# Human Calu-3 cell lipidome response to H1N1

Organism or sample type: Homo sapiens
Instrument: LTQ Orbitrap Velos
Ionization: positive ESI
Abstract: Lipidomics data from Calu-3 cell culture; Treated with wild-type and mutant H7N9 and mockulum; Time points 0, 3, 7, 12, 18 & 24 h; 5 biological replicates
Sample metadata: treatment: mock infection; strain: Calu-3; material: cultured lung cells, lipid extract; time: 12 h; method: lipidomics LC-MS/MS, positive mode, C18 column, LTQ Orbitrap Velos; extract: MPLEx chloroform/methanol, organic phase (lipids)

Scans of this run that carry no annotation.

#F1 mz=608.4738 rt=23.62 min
"Ion m/z","RA"
"309.2361","21"
"497.1601","9"
"498.1882","16"
"590.5186","7"
"591.4646","100"

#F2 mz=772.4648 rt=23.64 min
"Ion m/z","RA"
"183.9543","100"
"231.2310","5"
"257.1595","5"
"297.2508","13"
"504.6715","5"
"521.2245","5"
"524.3422","6"
"564.2981","10"
"582.3918","12"
"674.5574","7"
"687.1429","6"
"710.3905","6"
"712.6147","6"
"713.5532","21"
"714.3033","5"
"715.4463","6"
"729.6729","7"
"739.6052","6"
"743.3652","15"
"745.2194","10"
"754.5461","29"
"760.5117","16"

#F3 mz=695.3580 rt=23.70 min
"Ion m/z","RA"
"184.1378","12"
"342.1263","11"
"350.8896","12"
"417.1906","16"
"439.0950","21"
"455.3510","12"
"496.0659","11"
"567.4432","13"
"582.6548","13"
"596.7545","17"
"597.4031","33"
"619.6860","13"
"635.5574","11"
"637.2833","10"
"649.9957","13"
"652.4367","11"
"657.8638","16"
"659.5004","18"
"663.2648","12"
"677.3625","100"
"678.1093","9"
"686.8228","12"

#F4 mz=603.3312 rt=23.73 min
"Ion m/z","RA"
"166.0222","100"
"167.0269","6"
"219.1743","51"
"220.1776","26"
"241.1564","7"
"384.1894","50"
"385.1926","38"

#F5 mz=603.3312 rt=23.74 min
"Ion m/z","RA"
"165.9388","34"
"219.1847","6"
"241.1489","6"
"384.1819","100"
"385.2048","47"
"435.1966","4"

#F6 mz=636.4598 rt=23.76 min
"Ion m/z","RA"
"183.9869","39"
"301.1817","6"
"353.2170","4"
"580.0925","5"
"581.3017","100"
"618.3961","12"

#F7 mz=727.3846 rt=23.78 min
"Ion m/z","RA"
"171.0247","5"
"401.6781","5"
"470.7997","10"
"543.5461","6"
"544.4788","5"
"581.2488","6"
"598.8685","5"
"622.4205","5"
"628.5990","8"
"629.6674","10"
"638.3914","5"
"667.4497","100"
"668.4868","61"
"669.5508","79"
"671.1481","15"
"681.7291","6"
"683.4525","9"
"698.6738","7"
"699.3298","5"
"708.8270","19"
"709.5933","17"
"710.5840","20"

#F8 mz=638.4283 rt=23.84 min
"Ion m/z","RA"
"380.3766","8"
"383.1885","6"
"555.1440","5"
"582.3084","32"
"583.2849","100"
"583.9052","7"

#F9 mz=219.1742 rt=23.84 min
"Ion m/z","RA"
"123.0970","4"
"135.0261","4"
"141.0502","15"
"145.1174","52"
"159.1311","34"
"173.1904","6"
"177.1681","17"
"182.1078","8"
"201.0995","54"
"203.1838","100"
"219.1723","47"

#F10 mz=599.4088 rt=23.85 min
"Ion m/z","RA"
"219.1742","88"
"220.1776","100"
"221.1806","34"
"344.1530","5"

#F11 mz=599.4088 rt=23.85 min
"Ion m/z","RA"
"219.1459","83"
"220.1116","100"
"221.1179","40"
"525.1501","4"
"526.3344","9"
"581.6144","12"
"582.3883","39"

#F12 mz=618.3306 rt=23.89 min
"Ion m/z","RA"
"177.9397","18"
"185.1513","30"
"279.2928","30"
"301.9867","11"
"334.3978","32"
"362.2519","21"
"363.3041","31"
"372.2982","31"
"382.2524","18"
"397.2269","63"
"400.0203","89"
"456.2886","28"
"516.5261","52"
"522.3063","36"
"557.2330","24"
"560.2359","37"
"561.4612","49"
"562.1422","100"
"595.2204","29"

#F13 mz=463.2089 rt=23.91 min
"Ion m/z","RA"
"208.9839","4"
"223.9782","17"
"224.9789","100"
"459.1780","7"
"461.1934","24"
"463.2089","47"

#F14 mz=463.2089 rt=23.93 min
"Ion m/z","RA"
"403.1689","4"
"405.3362","5"
"443.1514","4"
"444.4431","7"
"445.2910","25"
"446.3769","4"
"459.2409","5"
"460.2806","16"
"461.2147","100"

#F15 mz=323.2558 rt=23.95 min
"Ion m/z","RA"
"99.1109","5"
"165.1773","38"
"179.0494","19"
"207.1823","13"
"208.9574","36"
"210.9054","29"
"213.2589","17"
"247.1871","16"
"263.1803","21"
"265.2214","14"
"270.8894","10"
"292.9182","40"
"305.2201","58"
"306.2289","14"
"311.0757","30"
"321.1508","100"

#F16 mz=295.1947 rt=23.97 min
"Ion m/z","RA"
"123.0156","6"
"153.1975","5"
"156.9211","6"
"163.1129","6"
"165.2122","6"
"167.0474","5"
"195.1818","5"
"207.0417","18"
"211.1766","6"
"217.0425","7"
"219.1549","7"
"221.1866","14"
"231.2378","5"
"235.1004","6"
"237.0486","7"
"249.2364","6"
"253.1212","6"
"259.2561","12"
"265.1800","4"
"267.1432","4"
"277.1089","100"
"278.1450","13"

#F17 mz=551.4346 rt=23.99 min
"Ion m/z","RA"
"295.1685","100"
"357.2358","5"
"463.2327","4"
"533.4883","16"
"534.2545","6"

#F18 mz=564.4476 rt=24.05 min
"Ion m/z","RA"
"257.2467","3"
"267.0372","2"
"295.3031","6"
"342.3513","2"
"358.2805","3"
"370.1166","2"
"392.3760","8"
"394.3804","5"
"472.1958","3"
"475.1489","4"
"477.2845","3"
"488.2751","2"
"490.1925","4"
"497.9129","5"
"505.4612","4"
"507.2113","5"
"520.4697","4"
"523.1369","3"
"545.9688","9"
"546.7988","10"
"547.4792","31"
"564.4472","100"

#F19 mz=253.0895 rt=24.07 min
"Ion m/z","RA"
"136.8763","5"
"151.2003","8"
"155.1525","4"
"168.9004","6"
"174.9509","27"
"177.0663","5"
"179.2017","8"
"189.0760","8"
"193.0665","37"
"195.0648","54"
"197.0470","8"
"207.2191","20"
"211.0485","62"
"217.1151","15"
"235.1427","100"

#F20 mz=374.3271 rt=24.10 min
"Ion m/z","RA"
"122.9811","4"
"140.9907","10"
"230.8992","100"
"255.2316","20"
"281.9569","7"
"283.2621","6"
"317.0085","26"
"356.3183","8"

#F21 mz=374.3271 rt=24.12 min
"Ion m/z","RA"
"97.0433","5"
"165.1601","6"
"187.1997","14"
"196.0527","6"
"217.1016","5"
"257.0952","4"
"263.0787","7"
"276.0270","4"
"288.3386","13"
"305.1540","4"
"314.2143","12"
"315.1816","61"
"319.1874","27"
"356.1916","4"
"358.2708","5"
"359.1444","5"
"374.3233","100"

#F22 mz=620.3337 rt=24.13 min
"Ion m/z","RA"
"234.1453","82"
"244.8993","26"
"255.0544","30"
"270.1764","31"
"279.2929","98"
"280.1882","25"
"322.1941","39"
"335.3353","32"
"369.9602","28"
"421.3088","50"
"427.1187","78"
"428.2638","38"
"450.1548","55"
"491.4648","43"
"506.4475","25"
"520.1747","22"
"546.5783","100"
"561.4198","37"
"562.4927","64"
"580.0245","68"
"602.0202","50"
"609.3230","35"

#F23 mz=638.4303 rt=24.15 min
"Ion m/z","RA"
"337.0232","4"
"393.0861","9"
"394.0892","9"
"525.1797","11"
"526.1827","32"
"581.2411","14"
"582.2453","100"

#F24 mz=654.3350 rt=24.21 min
"Ion m/z","RA"
"123.9451","5"
"184.9631","28"
"198.9790","29"
"199.9918","5"
"201.9770","72"
"212.9940","20"
"214.9847","57"
"227.0099","35"
"229.0000","9"
"241.0257","21"
"243.0164","7"
"255.0416","17"
"269.0569","20"
"283.0728","10"
"297.0865","14"
"301.2112","54"
"311.1027","7"
"339.1333","10"
"341.1506","100"
"399.2039","27"
"596.3829","17"
"654.3340","7"

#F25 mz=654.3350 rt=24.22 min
"Ion m/z","RA"
"255.1869","7"
"276.2874","11"
"280.1470","9"
"295.0476","8"
"380.2284","11"
"399.1361","12"
"465.3759","7"
"507.3905","7"
"553.9237","9"
"559.9693","11"
"566.4745","9"
"577.2284","9"
"582.3134","8"
"594.4781","7"
"596.4153","100"
"598.2943","18"
"622.4776","10"
"635.6249","11"
"636.7308","20"
"637.8455","22"
"641.2213","6"
"645.8649","8"

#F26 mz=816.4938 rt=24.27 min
"Ion m/z","RA"
"184.1092","32"
"253.0825","9"
"559.2736","14"
"560.1405","14"
"561.4098","13"
"609.5087","10"
"631.7261","34"
"634.7087","13"
"650.5421","9"
"657.6647","9"
"685.9552","12"
"712.5681","9"
"718.5493","16"
"731.5127","13"
"756.1730","11"
"757.5710","100"
"758.5468","9"
"760.3301","19"
"784.2560","11"
"798.5952","53"
"799.6573","31"
"808.2926","16"

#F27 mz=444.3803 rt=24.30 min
"Ion m/z","RA"
"175.1449","13"
"258.0971","10"
"283.2641","19"
"285.2655","26"
"301.3166","15"
"307.2195","9"
"311.2705","38"
"367.2962","11"
"376.1206","25"
"383.2842","18"
"384.2948","26"
"385.2314","11"
"386.3523","16"
"388.3586","15"
"389.1059","11"
"401.2221","18"
"402.8855","12"
"408.3380","12"
"409.2886","21"
"426.3199","100"
"427.2434","82"
"428.3646","15"

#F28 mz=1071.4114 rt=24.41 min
"Ion m/z","RA"
"287.1057","8"
"304.9406","14"
"347.0830","19"
"433.1193","76"
"479.0799","40"
"497.0937","6"
"511.1060","100"
"529.1204","11"

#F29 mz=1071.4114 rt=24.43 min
"Ion m/z","RA"
"433.1967","18"
"479.1633","7"
"511.1351","65"
"566.5530","8"
"567.1678","70"
"567.8990","5"
"927.4395","10"
"959.2529","38"
"983.2333","16"
"1015.3138","100"

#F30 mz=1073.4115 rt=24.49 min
"Ion m/z","RA"
"434.1366","4"
"435.1181","25"
"481.1516","11"
"511.1361","10"
"512.1440","17"
"513.1894","54"
"567.2303","5"
"568.2455","7"
"569.2213","61"
"929.3848","13"
"960.8007","9"
"961.4243","25"
"985.2872","9"
"1016.3387","6"
"1017.3093","100"
"1041.3646","4"

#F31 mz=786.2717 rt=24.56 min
"Ion m/z","RA"
"184.0220","32"
"568.3654","5"
"672.3303","5"
"701.2063","8"
"703.1770","6"
"726.4865","6"
"727.5126","4"
"730.2086","100"
"759.4087","8"
"768.5730","6"
"769.6649","7"

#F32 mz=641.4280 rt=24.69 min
"Ion m/z","RA"
"219.1754","98"
"256.2368","24"
"311.3759","27"
"312.2050","21"
"477.3398","24"
"509.4766","26"
"527.1279","23"
"543.4487","36"
"556.3322","51"
"562.3275","32"
"578.5832","24"
"583.0981","83"
"584.7962","48"
"585.4029","100"
"597.0114","30"
"598.3329","40"
"603.3995","34"
"605.2582","52"
"606.5253","43"
"609.4158","47"
"623.4772","79"
"624.7695","70"

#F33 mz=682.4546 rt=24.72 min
"Ion m/z","RA"
"376.1606","13"
"426.4171","8"
"503.4785","9"
"541.9953","9"
"579.0615","9"
"588.4006","27"
"590.2407","8"
"597.4948","21"
"619.8257","9"
"621.3398","9"
"622.3766","15"
"623.3528","11"
"624.4751","33"
"625.1548","19"
"626.2183","10"
"637.3788","100"
"638.3195","22"
"646.3471","17"
"659.7698","11"
"664.3980","48"
"665.4268","16"
"673.3623","8"

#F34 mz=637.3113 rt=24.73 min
"Ion m/z","RA"
"165.0310","14"
"184.0732","9"
"241.0623","7"
"297.1248","12"
"337.0236","7"
"353.1876","100"
"393.0862","16"
"525.1693","29"
"525.2337","17"
"581.2235","60"
"581.2969","63"

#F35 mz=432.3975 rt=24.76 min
"Ion m/z","RA"
"311.2945","21"
"312.2979","49"
"313.3009","96"
"432.3952","100"

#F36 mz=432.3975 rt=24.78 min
"Ion m/z","RA"
"311.3290","27"
"312.3189","47"
"313.3141","100"
"320.9271","20"
"322.9127","14"

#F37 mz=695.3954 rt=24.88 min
"Ion m/z","RA"
"184.0732","9"
"353.1876","13"
"581.2794","35"
"637.3410","100"

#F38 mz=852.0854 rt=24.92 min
"Ion m/z","RA"
"532.2650","5"
"571.1442","5"
"644.2678","4"
"645.5879","5"
"667.5751","5"
"669.9720","8"
"694.4102","6"
"695.1985","5"
"731.6035","5"
"753.6390","16"
"754.6475","6"
"764.7637","16"
"765.7074","7"
"790.9849","14"
"792.6235","84"
"793.6902","90"
"809.5668","5"
"815.6504","4"
"820.7063","19"
"834.4541","77"
"835.1888","100"
"835.9150","8"

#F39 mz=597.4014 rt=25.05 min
"Ion m/z","RA"
"217.2272","8"
"219.0502","100"
"279.0060","8"
"315.3001","14"
"359.2105","7"
"369.0835","10"
"401.1901","12"
"415.1200","8"
"476.1806","8"
"494.7202","11"
"499.2260","12"
"502.9462","9"
"512.2294","65"
"523.3481","7"
"537.2874","33"
"539.2207","51"
"553.3469","22"
"554.1752","13"
"561.0651","15"
"579.5051","78"
"580.4676","28"
"588.2133","15"

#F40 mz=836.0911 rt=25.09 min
"Ion m/z","RA"
"371.1846","5"
"400.2794","10"
"449.3520","5"
"618.3021","24"
"747.5809","10"
"748.6035","71"
"749.7407","19"
"751.4526","5"
"775.7731","8"
"776.7211","26"
"777.7014","19"
"818.9602","100"

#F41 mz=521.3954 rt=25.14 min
"Ion m/z","RA"
"117.1336","6"
"193.1019","13"
"221.1828","4"
"223.1559","20"
"239.0055","4"
"265.1891","8"
"313.2338","10"
"315.2452","8"
"327.3138","7"
"399.2656","9"
"401.2520","6"
"427.1916","6"
"445.2770","5"
"461.3237","22"
"462.3834","7"
"463.5190","9"
"470.9131","6"
"477.2164","6"
"493.9767","7"
"503.3288","57"
"504.4716","100"
"505.2615","4"

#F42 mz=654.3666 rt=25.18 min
"Ion m/z","RA"
"283.3039","5"
"451.4643","5"
"471.1874","4"
"571.3209","10"
"572.1071","6"
"593.3168","9"
"595.3885","5"
"598.1868","100"
"610.2222","6"
"611.1608","9"
"618.6638","5"
"627.1271","55"
"637.3051","87"
"644.9799","16"

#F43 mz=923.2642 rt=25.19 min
"Ion m/z","RA"
"477.0652","38"
"493.0963","100"
"511.1062","10"
"923.2626","35"

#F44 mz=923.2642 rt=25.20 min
"Ion m/z","RA"
"477.1557","13"
"493.1056","100"

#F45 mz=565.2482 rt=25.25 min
"Ion m/z","RA"
"215.0616","5"
"241.1843","5"
"271.1123","13"
"279.0584","9"
"335.1144","23"
"453.1929","11"
"509.1725","100"
"547.4202","5"

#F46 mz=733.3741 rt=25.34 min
"Ion m/z","RA"
"183.9868","100"
"547.3376","9"
"674.9073","7"
"676.0948","5"
"714.6407","10"
"715.6816","17"
"716.6595","5"

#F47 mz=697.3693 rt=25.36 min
"Ion m/z","RA"
"599.6135","8"
"637.3412","100"
"638.4061","5"
"654.4139","5"

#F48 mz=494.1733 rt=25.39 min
"Ion m/z","RA"
"256.2229","14"
"339.3308","17"
"340.3069","10"
"394.2034","4"
"467.4907","30"
"472.7675","4"
"475.3648","100"
"476.4011","48"
"477.3313","9"
"478.0656","7"

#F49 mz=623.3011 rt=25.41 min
"Ion m/z","RA"
"185.0479","20"
"315.3036","23"
"346.1107","19"
"353.1775","26"
"368.2881","39"
"425.6535","12"
"431.3577","15"
"519.4129","29"
"535.1879","79"
"538.0909","28"
"560.1409","25"
"563.2477","100"
"567.6241","22"
"571.0721","29"
"606.2099","36"
"616.2887","27"

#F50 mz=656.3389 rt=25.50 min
"Ion m/z","RA"
"365.0051","10"
"372.9637","16"
"399.1797","15"
"412.1931","12"
"438.2364","13"
"442.0560","10"
"480.3808","24"
"493.9667","8"
"505.4665","15"
"510.5798","7"
"512.8829","14"
"524.4424","8"
"526.6296","24"
"571.1105","11"
"585.2579","9"
"592.7944","13"
"595.8447","41"
"600.5632","19"
"602.0909","8"
"638.7849","8"
"639.4738","100"
"647.3689","15"

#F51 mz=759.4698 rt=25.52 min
"Ion m/z","RA"
"184.0221","37"
"217.1197","12"
"219.1162","27"
"281.0947","4"
"468.2225","32"
"504.1333","4"
"524.2827","100"
"605.6024","12"
"630.2177","87"
"686.2786","25"
"741.5858","5"
"742.5229","13"

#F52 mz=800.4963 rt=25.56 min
"Ion m/z","RA"
"184.0772","100"
"207.9718","5"
"214.9895","8"
"310.0777","6"
"480.4454","7"
"561.4261","6"
"582.3791","17"
"593.5511","8"
"622.3028","7"
"643.9941","5"
"684.2273","10"
"697.3973","9"
"741.5137","17"
"742.5590","5"
"744.3508","13"
"745.4963","8"
"756.2721","5"
"757.6359","5"
"770.3177","6"
"775.6562","5"
"782.6495","59"
"783.6691","9"

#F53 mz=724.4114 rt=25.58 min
"Ion m/z","RA"
"184.0231","17"
"491.2679","30"
"496.1063","17"
"532.4777","35"
"573.4127","15"
"604.1342","15"
"620.2356","14"
"625.5808","72"
"626.5846","30"
"631.6332","19"
"638.8479","33"
"664.4108","41"
"665.4586","20"
"666.6731","61"
"679.4592","21"
"680.4912","23"
"681.5642","44"
"695.2709","16"
"706.0137","85"
"706.6777","94"
"707.5458","100"
"715.1268","18"

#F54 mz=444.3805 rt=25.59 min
"Ion m/z","RA"
"311.2839","100"
"312.3168","6"
"341.0866","5"
"426.4243","5"
"427.2449","6"
"444.3828","37"

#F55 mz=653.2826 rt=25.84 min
"Ion m/z","RA"
"99.0265","8"
"329.0971","25"
"353.0007","8"
"385.1596","4"
"409.0634","27"
"485.0941","8"
"541.1573","78"
"597.2198","100"
"653.2824","28"

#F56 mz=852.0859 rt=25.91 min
"Ion m/z","RA"
"764.4156","4"
"792.7006","8"
"793.6628","28"
"833.6155","5"
"834.9999","100"

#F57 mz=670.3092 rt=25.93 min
"Ion m/z","RA"
"252.2281","11"
"283.2555","22"
"312.2003","19"
"338.3062","10"
"414.3699","12"
"429.1981","11"
"481.3292","12"
"506.1253","13"
"508.5661","10"
"535.3872","10"
"585.1740","19"
"597.1925","10"
"609.3488","20"
"610.1835","40"
"614.2404","47"
"623.7033","10"
"626.4282","24"
"627.7405","21"
"634.3271","17"
"638.2495","12"
"652.2625","96"
"653.2303","100"

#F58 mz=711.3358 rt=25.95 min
"Ion m/z","RA"
"184.0423","22"
"281.3170","14"
"500.5880","14"
"522.5410","16"
"564.5863","16"
"591.7777","20"
"609.2495","11"
"612.6733","12"
"626.3551","24"
"629.2251","14"
"637.7452","38"
"650.4504","21"
"651.2944","52"
"652.4419","20"
"653.3517","100"
"669.3192","13"
"671.3666","19"
"675.5127","37"
"684.3984","17"
"692.8517","67"
"693.5763","75"
"694.6350","48"

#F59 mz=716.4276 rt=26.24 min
"Ion m/z","RA"
"151.0275","5"
"183.9728","7"
"191.1227","9"
"207.0464","59"
"285.0482","9"
"410.1070","100"
"508.2997","6"
"509.1625","12"
"510.1572","20"
"511.1620","14"
"548.0594","55"
"604.2969","14"
"656.4998","11"
"660.3428","47"
"698.5447","16"
"699.4276","10"

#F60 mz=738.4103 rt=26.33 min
"Ion m/z","RA"
"213.0512","4"
"530.3242","4"
"532.3068","6"
"547.4171","5"
"548.2558","100"
"549.2301","4"
"681.3970","4"
"682.3966","4"
"694.3545","5"
"695.4269","8"

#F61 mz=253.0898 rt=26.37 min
"Ion m/z","RA"
"137.1213","4"
"151.0488","8"
"169.0791","8"
"175.0395","14"
"177.1223","16"
"192.9312","39"
"195.0095","100"
"197.1967","5"
"207.1541","10"
"211.0214","74"
"217.2657","15"
"235.2129","89"
"236.2226","5"

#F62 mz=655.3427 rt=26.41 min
"Ion m/z","RA"
"369.1864","10"
"370.2040","10"
"371.1553","10"
"449.2314","6"
"483.4227","5"
"543.2369","5"
"595.3909","6"
"598.3511","5"
"599.2462","100"
"611.2054","5"
"637.5396","4"
"638.3187","7"

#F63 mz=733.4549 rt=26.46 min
"Ion m/z","RA"
"183.9904","100"
"185.1113","9"
"604.4741","11"
"635.3169","5"
"648.2325","8"
"649.0685","4"
"659.3240","5"
"673.4856","5"
"675.3126","7"
"677.4935","4"
"697.3263","4"
"698.4968","6"
"701.2341","6"
"714.6882","5"
"715.5381","13"
"716.4708","16"
